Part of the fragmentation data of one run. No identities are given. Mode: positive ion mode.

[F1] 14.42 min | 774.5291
157.127 = 111; 365.211 = 125; 438.300 = 145; 453.787 = 162; 554.342 = 150; 721.488 = 150; 729.999 = 110; 754.963 = 113; 771.170 = 126; 774.525 = 1000

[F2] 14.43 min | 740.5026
133.980 = 58; 223.805 = 58; 410.775 = 58; 493.307 = 68; 554.369 = 62; 720.365 = 69; 729.486 = 64; 738.436 = 59; 738.706 = 59; 740.504 = 1000

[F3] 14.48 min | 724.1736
380.254 = 561; 409.270 = 595; 438.290 = 937; 447.293 = 705; 466.291 = 653; 467.296 = 1000; 525.356 = 543; 553.363 = 688; 721.149 = 977; 721.482 = 688

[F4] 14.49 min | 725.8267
175.073 = 25; 175.137 = 31; 244.170 = 25; 247.825 = 34; 351.733 = 25; 389.256 = 31; 438.284 = 51; 473.296 = 27; 563.384 = 31; 725.826 = 1000

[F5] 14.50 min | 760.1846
190.899 = 120; 365.104 = 109; 593.097 = 142; 695.028 = 97; 707.148 = 145; 718.219 = 130; 737.497 = 97; 740.518 = 118; 758.253 = 111; 760.184 = 1000

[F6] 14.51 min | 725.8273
175.126 = 35; 329.203 = 34; 380.242 = 46; 409.270 = 40; 467.318 = 43; 525.342 = 36; 525.865 = 52; 554.883 = 39; 680.450 = 42; 725.830 = 1000

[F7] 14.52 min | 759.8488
409.264 = 231; 440.778 = 107; 489.346 = 111; 525.352 = 102; 554.866 = 105; 706.777 = 148; 725.485 = 101; 737.128 = 109; 758.226 = 103; 759.849 = 1000

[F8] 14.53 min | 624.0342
331.951 = 29; 393.969 = 33; 413.977 = 37; 455.982 = 22; 477.988 = 43; 540.004 = 157; 541.005 = 26; 558.017 = 53; 622.029 = 1000; 624.031 = 31

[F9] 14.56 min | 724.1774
365.091 = 709; 409.263 = 764; 439.298 = 1000; 496.328 = 891; 681.962 = 842; 721.159 = 842; 721.474 = 776; 721.979 = 648; 722.235 = 770; 722.486 = 655

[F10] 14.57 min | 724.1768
157.119 = 540; 467.310 = 1000; 505.361 = 481; 525.841 = 562; 563.365 = 492; 621.428 = 599; 670.947 = 732; 721.972 = 599; 722.234 = 519; 722.471 = 759

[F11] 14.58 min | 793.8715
159.139 = 98; 172.105 = 105; 226.945 = 96; 305.867 = 105; 431.778 = 116; 479.264 = 108; 518.345 = 120; 662.965 = 99; 751.746 = 101; 793.882 = 1000

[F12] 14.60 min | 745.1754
99.077 = 99; 190.902 = 88; 408.246 = 133; 467.303 = 95; 496.326 = 107; 506.322 = 104; 725.501 = 127; 725.822 = 127; 743.488 = 106; 745.176 = 1000

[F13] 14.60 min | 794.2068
190.902 = 161; 366.227 = 145; 447.301 = 107; 460.302 = 110; 709.468 = 129; 725.873 = 107; 733.523 = 103; 752.510 = 109; 787.225 = 104; 794.208 = 1000

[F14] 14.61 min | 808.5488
186.123 = 156; 376.702 = 150; 389.231 = 158; 474.293 = 143; 726.195 = 148; 766.259 = 139; 768.271 = 148; 804.857 = 156; 806.032 = 227; 808.546 = 1000

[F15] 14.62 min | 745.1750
190.905 = 115; 438.279 = 131; 583.899 = 93; 679.392 = 88; 679.449 = 136; 706.968 = 117; 725.485 = 131; 742.067 = 97; 743.488 = 118; 745.176 = 1000

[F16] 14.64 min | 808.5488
184.071 = 224; 372.896 = 238; 410.249 = 245; 494.316 = 280; 504.827 = 322; 767.246 = 238; 767.780 = 462; 768.007 = 252; 806.281 = 360; 808.543 = 1000

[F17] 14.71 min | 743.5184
380.744 = 450; 390.252 = 417; 447.295 = 626; 505.333 = 1000; 621.415 = 500; 622.433 = 417; 699.471 = 544; 700.463 = 489; 710.443 = 423; 740.492 = 659

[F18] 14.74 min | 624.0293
289.941 = 26; 393.971 = 43; 413.980 = 33; 415.975 = 33; 475.991 = 50; 477.986 = 67; 540.002 = 155; 558.012 = 61; 622.028 = 1000; 624.034 = 38

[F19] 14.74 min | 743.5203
175.134 = 778; 438.286 = 889; 467.326 = 1000; 467.814 = 726; 496.323 = 915; 524.839 = 752; 554.371 = 829; 563.383 = 966; 679.461 = 889; 740.492 = 821

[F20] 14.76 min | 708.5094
495.265 = 580; 496.269 = 218; 551.325 = 1000; 552.325 = 196; 553.337 = 169; 607.391 = 535; 608.389 = 279; 663.450 = 444; 664.454 = 308; 706.478 = 210

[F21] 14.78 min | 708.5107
439.206 = 266; 495.265 = 1000; 496.268 = 220; 551.328 = 890; 552.331 = 344; 607.390 = 458; 608.385 = 237; 663.451 = 448; 664.456 = 180; 706.807 = 171

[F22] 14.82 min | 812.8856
361.236 = 282; 525.344 = 343; 555.364 = 282; 605.913 = 278; 621.423 = 306; 647.423 = 274; 744.854 = 282; 760.898 = 306; 795.495 = 290; 812.891 = 1000

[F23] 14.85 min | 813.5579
157.120 = 246; 247.832 = 154; 453.297 = 159; 554.384 = 152; 562.861 = 150; 711.224 = 189; 773.256 = 157; 793.593 = 170; 798.304 = 263; 813.554 = 1000

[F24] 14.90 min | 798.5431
315.193 = 136; 389.250 = 140; 402.920 = 140; 639.452 = 159; 739.719 = 174; 744.518 = 138; 744.849 = 225; 793.936 = 134; 795.531 = 149; 798.543 = 1000

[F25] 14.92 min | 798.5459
336.803 = 187; 423.015 = 143; 714.221 = 157; 735.287 = 153; 744.794 = 143; 744.842 = 208; 745.173 = 252; 745.838 = 147; 760.508 = 141; 798.546 = 1000

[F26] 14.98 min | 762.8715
175.130 = 768; 322.210 = 872; 438.279 = 736; 438.794 = 752; 467.303 = 928; 504.671 = 664; 525.348 = 744; 737.495 = 672; 752.772 = 696; 760.168 = 1000

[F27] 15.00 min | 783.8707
115.961 = 146; 190.903 = 149; 357.889 = 157; 439.797 = 151; 467.336 = 191; 554.369 = 224; 764.187 = 224; 764.528 = 220; 780.522 = 151; 783.867 = 1000

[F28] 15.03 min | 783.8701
409.881 = 80; 582.382 = 84; 743.997 = 89; 764.520 = 131; 764.565 = 93; 765.190 = 94; 767.539 = 90; 780.217 = 115; 782.049 = 93; 783.874 = 1000

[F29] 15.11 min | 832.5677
329.091 = 167; 336.800 = 146; 339.677 = 155; 488.334 = 160; 529.002 = 167; 783.438 = 144; 784.213 = 141; 812.866 = 144; 812.908 = 153; 832.570 = 1000

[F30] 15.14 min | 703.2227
232.908 = 242; 380.754 = 254; 438.275 = 273; 447.278 = 246; 496.974 = 242; 570.355 = 344; 604.409 = 262; 688.746 = 269; 699.705 = 262; 703.226 = 1000

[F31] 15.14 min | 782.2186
467.305 = 939; 493.666 = 959; 496.322 = 1000; 554.375 = 648; 739.987 = 737; 765.086 = 628; 778.044 = 730; 778.904 = 858; 779.177 = 790; 779.541 = 919

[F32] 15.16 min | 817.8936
244.173 = 168; 347.684 = 147; 373.249 = 165; 467.305 = 149; 700.032 = 156; 764.852 = 234; 773.532 = 182; 815.023 = 246; 815.552 = 177; 817.886 = 1000

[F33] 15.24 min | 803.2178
267.185 = 84; 322.206 = 86; 380.740 = 134; 480.952 = 99; 679.449 = 127; 764.030 = 93; 783.550 = 93; 784.204 = 124; 798.838 = 88; 803.217 = 1000

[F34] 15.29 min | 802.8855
342.243 = 192; 409.768 = 159; 648.095 = 157; 698.448 = 155; 719.090 = 176; 783.579 = 155; 784.544 = 155; 788.723 = 152; 799.209 = 155; 802.883 = 1000

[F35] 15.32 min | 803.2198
267.176 = 134; 409.282 = 229; 496.532 = 139; 496.844 = 163; 679.149 = 150; 679.450 = 134; 782.804 = 170; 783.523 = 319; 783.883 = 141; 803.218 = 1000

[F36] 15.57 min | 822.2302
226.947 = 379; 409.764 = 267; 436.930 = 243; 461.298 = 259; 643.439 = 279; 769.199 = 251; 778.777 = 295; 780.000 = 291; 802.893 = 438; 822.228 = 1000

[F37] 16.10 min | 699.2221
226.953 = 177; 274.931 = 232; 365.109 = 164; 380.234 = 164; 425.237 = 164; 429.285 = 164; 430.271 = 232; 464.958 = 174; 696.215 = 169; 699.217 = 1000

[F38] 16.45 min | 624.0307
393.967 = 26; 455.987 = 27; 475.990 = 31; 477.988 = 53; 540.005 = 139; 558.017 = 46; 622.029 = 1000; 624.035 = 33

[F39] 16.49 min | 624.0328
331.954 = 23; 393.969 = 37; 413.977 = 21; 415.973 = 21; 455.987 = 33; 475.992 = 31; 477.988 = 49; 540.006 = 119; 558.016 = 37; 622.029 = 1000

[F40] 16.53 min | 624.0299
393.971 = 36; 415.971 = 20; 455.985 = 30; 475.992 = 29; 477.987 = 40; 540.005 = 122; 558.014 = 46; 622.029 = 1000; 624.031 = 27

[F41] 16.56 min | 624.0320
393.968 = 43; 415.971 = 21; 455.986 = 22; 475.992 = 30; 477.989 = 44; 540.004 = 117; 541.007 = 21; 558.014 = 47; 622.029 = 1000; 624.029 = 24

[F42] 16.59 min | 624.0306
393.970 = 31; 455.988 = 31; 475.992 = 30; 477.989 = 57; 540.006 = 137; 558.016 = 39; 622.029 = 1000; 624.032 = 33

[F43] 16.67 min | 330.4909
156.865 = 199; 172.861 = 491; 190.871 = 1000; 202.871 = 419; 208.882 = 587; 218.870 = 199; 226.891 = 274; 236.878 = 183; 246.862 = 452; 264.868 = 221

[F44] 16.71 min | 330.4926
164.882 = 237; 172.861 = 618; 190.873 = 1000; 191.876 = 244; 200.865 = 287; 202.872 = 405; 208.883 = 531; 218.870 = 280; 226.891 = 517; 264.876 = 235

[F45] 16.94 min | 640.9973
294.171 = 613; 319.969 = 604; 329.191 = 631; 384.921 = 631; 427.371 = 631; 468.893 = 729; 517.786 = 585; 590.442 = 648; 602.020 = 1000; 603.031 = 721

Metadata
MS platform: maXis
Preparation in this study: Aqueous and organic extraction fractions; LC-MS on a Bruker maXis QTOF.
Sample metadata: run type: pooled QC
Study: Mouse dataset
